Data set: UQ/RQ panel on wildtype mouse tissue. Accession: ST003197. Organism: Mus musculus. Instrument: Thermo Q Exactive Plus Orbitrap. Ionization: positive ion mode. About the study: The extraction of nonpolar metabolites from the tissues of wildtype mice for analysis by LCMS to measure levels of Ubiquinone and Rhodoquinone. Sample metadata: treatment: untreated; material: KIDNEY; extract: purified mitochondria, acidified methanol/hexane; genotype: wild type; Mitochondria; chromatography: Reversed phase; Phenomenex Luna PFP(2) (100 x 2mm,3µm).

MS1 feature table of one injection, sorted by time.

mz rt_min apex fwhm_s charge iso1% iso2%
761.215 3.90 8.0e4 216 - - -
887.721 3.90 3.6e4 6 - - -
748.587 3.91 1.1e5 7 - - -
626.522 3.91 6.6e4 71 - - -
864.576 3.91 4.4e4 9 - - -
655.564 3.91 4.2e4 76 - - -
654.553 3.91 4.1e4 19 - - -
839.551 3.92 1.4e5 112 - - -
903.574 3.92 6.4e4 13 - - -
913.563 3.92 4.9e4 8 - - -
741.531 3.92 4.8e4 7 - - -
789.552 3.93 1.3e5 9 - - -
890.570 3.93 6.7e4 3 - - -
763.613 3.94 1.5e5 5 - - -
733.560 3.94 1.2e5 18 - - -
844.522 3.94 1.1e5 13 1 78 -
749.594 3.94 8.0e4 7 - - -
689.553 3.94 6.7e4 10 1 48 -
742.573 3.95 1.6e5 12 1 49 -
734.297 3.95 1.2e5 13 - - -
922.718 3.95 1.2e5 9 1 58 -
807.259 3.95 1.0e5 3 - - -
734.780 3.95 9.1e4 13 - - -
798.552 3.95 8.6e4 6 - - -
760.284 3.95 6.2e4 10 - - -
975.756 3.95 6.0e4 13 - - -
920.700 3.95 5.9e4 6 - - -
800.547 3.95 5.8e4 6 - - -
692.554 3.95 5.8e4 9 - - -
913.742 3.95 5.7e4 16 - - -
600.508 3.95 4.6e4 5 - - -
734.843 3.96 1.3e5 14 - - -
841.587 3.96 1.3e5 6 - - -
859.566 3.96 7.9e4 5 - - -
716.546 3.96 7.0e4 8 - - -
762.220 3.96 3.7e4 80 - - -
824.621 3.97 1.4e5 17 - - -
800.689 3.97 1.1e5 15 - - -
712.492 3.97 8.7e4 8 1 45 -
890.585 3.97 5.5e4 5 - - -
928.763 3.98 9.8e4 10 - - -
951.759 3.98 8.8e4 10 - - -
831.699 3.98 8.6e4 14 - - -
884.745 3.98 8.2e4 12 1 66 -
810.914 3.98 7.0e4 12 - - -
678.478 3.98 6.8e4 5 - - -
876.727 3.99 4.5e4 6 - - -
912.740 4.00 9.7e4 12 - - -
839.557 4.00 7.0e4 4 - - -
849.610 4.00 5.4e4 17 - - -
858.731 4.01 1.3e5 13 1 50 -
621.491 4.01 1.3e5 6 1 55 -
886.742 4.01 1.2e5 8 - - -
789.647 4.01 1.0e5 6 - - -
887.729 4.01 7.5e4 11 - - -
976.777 4.02 1.1e5 13 1 57 -
798.601 4.02 6.8e4 8 - - -
800.667 4.02 6.5e4 5 - - -
614.487 4.02 4.7e4 5 - - -
950.761 4.03 1.5e5 14 1 70 -
974.752 4.03 8.7e4 11 - - -
850.631 4.03 4.2e4 6 - - -
617.383 4.03 3.7e4 5 - - -
886.730 4.04 1.4e5 13 - - -
862.634 4.04 1.1e5 16 1 50 47
948.740 4.04 8.3e4 16 - - -
760.217 4.04 1.2e5 11 - - -
688.503 4.04 1.1e5 6 - - -
731.571 4.04 8.1e4 21 - - -
825.615 4.04 6.4e4 12 - - -
751.544 4.04 6.4e4 4 - - -
667.480 4.04 6.1e4 5 - - -
953.778 4.04 5.2e4 12 - - -
884.577 4.04 3.9e4 6 - - -
612.515 4.04 3.9e4 2 - - -
726.538 4.07 4.2e4 6 - - -
763.611 4.08 6.6e4 5 - - -
767.550 4.09 1.2e5 5 - - -
688.514 4.09 1.2e5 8 - - -
838.633 4.09 1.1e5 15 - - -
746.501 4.09 1.1e5 6 1 68 -
859.589 4.09 3.7e4 5 - - -
714.511 4.10 1.5e5 8 1 55 -
634.453 4.10 1.4e5 14 - - -
678.480 4.10 1.4e5 14 1 49 -
642.517 4.10 1.4e5 6 - - -
647.506 4.10 1.2e5 7 - - -
601.445 4.10 8.5e4 11 2 56 -
748.535 4.10 8.1e4 6 - - -
723.516 4.10 7.7e4 14 - - -
974.768 4.10 6.9e4 4 - - -
635.979 4.10 5.0e4 7 - - -
697.505 4.10 4.2e4 13 - - -
614.482 4.11 9.7e4 18 - - -
645.479 4.11 7.7e4 8 - - -
805.562 4.11 7.2e4 3 - - -
659.493 4.11 6.3e4 9 - - -
623.448 4.11 5.2e4 9 2 71 -
698.540 4.11 5.1e4 7 - - -
600.469 4.12 9.8e4 18 - - -
